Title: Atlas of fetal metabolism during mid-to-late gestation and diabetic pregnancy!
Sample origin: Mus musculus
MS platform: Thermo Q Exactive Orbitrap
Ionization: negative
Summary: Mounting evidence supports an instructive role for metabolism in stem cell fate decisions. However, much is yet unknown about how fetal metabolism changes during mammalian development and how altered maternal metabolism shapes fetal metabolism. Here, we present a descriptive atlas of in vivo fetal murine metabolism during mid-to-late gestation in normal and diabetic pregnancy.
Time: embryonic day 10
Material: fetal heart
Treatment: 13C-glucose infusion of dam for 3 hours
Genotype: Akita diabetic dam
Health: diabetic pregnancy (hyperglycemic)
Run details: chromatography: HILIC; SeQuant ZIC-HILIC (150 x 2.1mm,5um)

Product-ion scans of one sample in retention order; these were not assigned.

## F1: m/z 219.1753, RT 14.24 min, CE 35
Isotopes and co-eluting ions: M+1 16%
**+++ [40-100%]** 219.175
**+ [0-10%]** 78.958

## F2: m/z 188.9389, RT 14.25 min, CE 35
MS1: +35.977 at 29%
**+++ [40-100%]** 56.995, 188.939
**++ [10-40%]** 59.984, 148.961
**+ [0-10%]** 63.935, 99.042, 106.968, 114.963, 128.068, 162.959, 178.899

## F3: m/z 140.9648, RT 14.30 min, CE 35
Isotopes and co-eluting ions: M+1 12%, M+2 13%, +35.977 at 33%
**+++ [40-100%]** 74.993
**+ [0-10%]** 56.994, 117.040, 140.964

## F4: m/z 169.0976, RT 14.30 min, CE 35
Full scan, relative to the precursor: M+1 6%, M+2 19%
**+++ [40-100%]** 169.097
**++ [10-40%]** 125.096
**+ [0-10%]** 59.991, 65.914, 92.049, 137.984, 145.855

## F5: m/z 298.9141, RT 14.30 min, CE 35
**+++ [40-100%]** 280.903
**++ [10-40%]** 78.958, 214.914, 232.925, 280.873, 298.913
**+ [0-10%]** 59.077, 60.087, 138.924, 243.076, 244.284, 263.748

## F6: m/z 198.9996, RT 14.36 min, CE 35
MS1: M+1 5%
**+++ [40-100%]** 128.996
**++ [10-40%]** 58.993, 68.995, 146.987
**+ [0-10%]** 78.958, 90.970, 154.960, 176.941

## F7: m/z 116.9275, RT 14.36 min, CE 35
**+++ [40-100%]** 116.928
**++ [10-40%]** 60.992, 72.969, 73.028, 74.993, 99.925
**+ [0-10%]** 90.970, 105.105

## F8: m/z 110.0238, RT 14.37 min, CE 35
**+++ [40-100%]** 53.375, 54.935, 67.878, 73.172, 85.830, 86.835

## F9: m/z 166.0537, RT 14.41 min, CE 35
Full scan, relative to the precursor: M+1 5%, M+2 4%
**+++ [40-100%]** 166.054
**++ [10-40%]** 79.956
**+ [0-10%]** 80.964, 122.032

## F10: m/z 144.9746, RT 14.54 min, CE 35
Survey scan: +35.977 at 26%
**+++ [40-100%]** 56.995
**++ [10-40%]** 60.992, 100.985
**+ [0-10%]** 51.042, 53.944, 74.963, 84.874, 99.042, 101.060, 142.857

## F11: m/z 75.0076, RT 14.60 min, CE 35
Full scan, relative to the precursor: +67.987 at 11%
**+++ [40-100%]** 75.008
**+ [0-10%]** 61.166, 72.992

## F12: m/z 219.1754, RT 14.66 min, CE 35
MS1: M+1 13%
**+++ [40-100%]** 219.175
**+ [0-10%]** 78.958

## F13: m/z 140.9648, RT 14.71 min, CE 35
**+++ [40-100%]** 74.993
**+ [0-10%]** 56.994, 140.964

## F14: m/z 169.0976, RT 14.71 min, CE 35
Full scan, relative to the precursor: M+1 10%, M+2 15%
**+++ [40-100%]** 169.098
**++ [10-40%]** 125.096
**+ [0-10%]** 80.920, 96.910, 112.146, 130.911

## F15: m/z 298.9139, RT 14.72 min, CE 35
**+++ [40-100%]** 280.903
**++ [10-40%]** 78.958, 214.914, 232.925, 298.914
**+ [0-10%]** 71.059, 78.946, 80.871, 132.131, 139.114, 254.127, 276.767, 290.904, 296.920

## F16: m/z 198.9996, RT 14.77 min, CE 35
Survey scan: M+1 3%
**+++ [40-100%]** 128.996
**++ [10-40%]** 58.993, 68.995, 146.987
**+ [0-10%]** 78.958, 90.970, 154.959, 176.941, 180.942, 180.956

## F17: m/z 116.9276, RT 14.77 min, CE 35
**+++ [40-100%]** 116.928
**++ [10-40%]** 60.992, 72.968, 73.028, 74.993, 99.925
**+ [0-10%]** 55.008, 75.994, 90.970

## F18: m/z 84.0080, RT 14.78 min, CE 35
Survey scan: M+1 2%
**+++ [40-100%]** 58.222, 59.068, 67.434, 76.879

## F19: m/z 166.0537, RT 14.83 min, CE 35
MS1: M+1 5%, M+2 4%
**+++ [40-100%]** 166.054
**++ [10-40%]** 79.956
**+ [0-10%]** 80.964, 122.032

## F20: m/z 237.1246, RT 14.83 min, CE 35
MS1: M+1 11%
**+++ [40-100%]** 237.124
**++ [10-40%]** 166.054, 193.134
**+ [0-10%]** 57.056, 59.012, 78.958, 88.897, 129.113, 144.164, 166.033, 203.811, 214.949, 218.908

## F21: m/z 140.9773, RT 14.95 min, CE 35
**+++ [40-100%]** 74.993
**+ [0-10%]** 56.994, 60.992, 117.040, 122.967

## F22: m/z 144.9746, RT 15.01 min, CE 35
**+++ [40-100%]** 56.995
**++ [10-40%]** 60.992, 100.984
**+ [0-10%]** 73.922, 83.049, 99.042, 99.080, 101.060

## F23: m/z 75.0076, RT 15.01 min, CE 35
**+++ [40-100%]** 75.008
**+ [0-10%]** 55.887, 61.021, 69.871, 70.925, 72.992

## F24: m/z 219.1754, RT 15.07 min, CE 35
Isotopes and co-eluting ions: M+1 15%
**+++ [40-100%]** 219.175
**+ [0-10%]** 78.958

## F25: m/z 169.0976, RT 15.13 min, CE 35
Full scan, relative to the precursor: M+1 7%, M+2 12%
**+++ [40-100%]** 169.097
**++ [10-40%]** 125.096
**+ [0-10%]** 150.936

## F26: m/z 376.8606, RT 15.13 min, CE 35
**+++ [40-100%]** 376.861
**++ [10-40%]** 86.867, 138.046, 336.870

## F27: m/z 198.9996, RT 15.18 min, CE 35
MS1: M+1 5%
**+++ [40-100%]** 128.996
**++ [10-40%]** 58.993, 68.995, 146.987
**+ [0-10%]** 78.958, 90.971, 154.959, 156.943, 176.942

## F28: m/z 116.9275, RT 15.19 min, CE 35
**+++ [40-100%]** 60.992, 116.928
**++ [10-40%]** 72.969, 73.028, 99.925
**+ [0-10%]** 74.993, 90.970, 99.008

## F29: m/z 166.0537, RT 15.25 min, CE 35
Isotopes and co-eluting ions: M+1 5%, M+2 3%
**+++ [40-100%]** 166.054
**++ [10-40%]** 79.956
**+ [0-10%]** 79.936, 80.964, 122.032

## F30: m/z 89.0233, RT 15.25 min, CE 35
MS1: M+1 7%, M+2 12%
**+++ [40-100%]** 89.023
**+ [0-10%]** 50.917, 73.010

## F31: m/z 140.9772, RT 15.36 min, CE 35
**+++ [40-100%]** 74.993
**++ [10-40%]** 56.995
**+ [0-10%]** 60.992, 117.040

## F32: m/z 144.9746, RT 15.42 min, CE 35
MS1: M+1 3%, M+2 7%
**+++ [40-100%]** 56.995
**++ [10-40%]** 60.992, 100.985
**+ [0-10%]** 99.042

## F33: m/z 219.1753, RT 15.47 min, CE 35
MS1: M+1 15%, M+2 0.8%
**+++ [40-100%]** 219.175
**+ [0-10%]** 219.088, 219.132, 219.252, 219.273

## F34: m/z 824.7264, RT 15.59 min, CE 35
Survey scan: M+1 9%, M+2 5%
**+++ [40-100%]** 612.799
**++ [10-40%]** 73.948, 159.919, 188.939, 396.161, 400.868, 457.250, 506.831, 577.012, 799.100

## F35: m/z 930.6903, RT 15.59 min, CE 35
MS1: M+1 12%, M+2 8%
**+++ [40-100%]** 612.799, 718.764
**++ [10-40%]** 66.935, 239.819, 251.133, 257.863, 312.914, 824.721

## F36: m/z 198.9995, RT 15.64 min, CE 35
**+++ [40-100%]** 128.996
**++ [10-40%]** 58.993, 68.995, 146.987

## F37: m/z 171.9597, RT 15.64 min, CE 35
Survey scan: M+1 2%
**+++ [40-100%]** 65.995
**++ [10-40%]** 77.923

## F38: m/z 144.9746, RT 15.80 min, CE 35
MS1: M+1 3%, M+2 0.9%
**+++ [40-100%]** 56.995
**++ [10-40%]** 60.992, 100.985
**+ [0-10%]** 99.042

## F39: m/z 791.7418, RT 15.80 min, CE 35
**+++ [40-100%]** 137.021, 152.017, 252.999, 303.814, 487.592, 664.305

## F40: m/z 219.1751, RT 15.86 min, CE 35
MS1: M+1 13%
**+++ [40-100%]** 219.175
**+ [0-10%]** 219.096, 219.141, 219.220, 219.267

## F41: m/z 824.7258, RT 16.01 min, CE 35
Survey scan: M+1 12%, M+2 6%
**+++ [40-100%]** 400.869, 506.829, 612.794
**++ [10-40%]** 61.056, 188.939, 315.167, 718.763

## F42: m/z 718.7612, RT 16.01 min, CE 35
**+++ [40-100%]** 400.870, 506.832, 612.794
**++ [10-40%]** 72.984, 152.052, 203.096, 206.951, 213.768, 383.381, 404.896

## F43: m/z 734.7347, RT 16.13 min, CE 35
**+++ [40-100%]** 340.109, 400.867, 411.102, 470.017, 481.912, 506.830, 618.861
**++ [10-40%]** 61.030, 65.987

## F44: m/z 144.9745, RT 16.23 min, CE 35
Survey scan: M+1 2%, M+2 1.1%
**+++ [40-100%]** 56.995
**++ [10-40%]** 60.992, 100.984
**+ [0-10%]** 99.041

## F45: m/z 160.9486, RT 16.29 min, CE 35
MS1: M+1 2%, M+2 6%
**+++ [40-100%]** 60.992, 72.969
**++ [10-40%]** 116.958

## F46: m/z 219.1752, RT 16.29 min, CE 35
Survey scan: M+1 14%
**+++ [40-100%]** 219.175
**+ [0-10%]** 60.992, 156.913

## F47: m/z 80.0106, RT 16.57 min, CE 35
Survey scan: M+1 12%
**+++ [40-100%]** 58.777, 62.344, 65.971, 69.777, 70.078

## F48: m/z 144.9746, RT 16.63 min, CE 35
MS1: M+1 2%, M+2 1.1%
**+++ [40-100%]** 56.995
**++ [10-40%]** 60.992, 100.985
**+ [0-10%]** 99.042

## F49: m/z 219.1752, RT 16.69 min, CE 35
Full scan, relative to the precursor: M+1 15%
**+++ [40-100%]** 219.175
**+ [0-10%]** 219.081, 219.140, 219.221, 219.259

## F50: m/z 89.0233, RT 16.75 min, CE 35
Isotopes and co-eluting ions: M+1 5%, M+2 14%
**+++ [40-100%]** 89.023
**+ [0-10%]** 59.012, 73.010

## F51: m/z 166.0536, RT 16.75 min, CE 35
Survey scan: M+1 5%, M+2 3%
**+++ [40-100%]** 166.054
**++ [10-40%]** 79.956
**+ [0-10%]** 80.964, 122.032
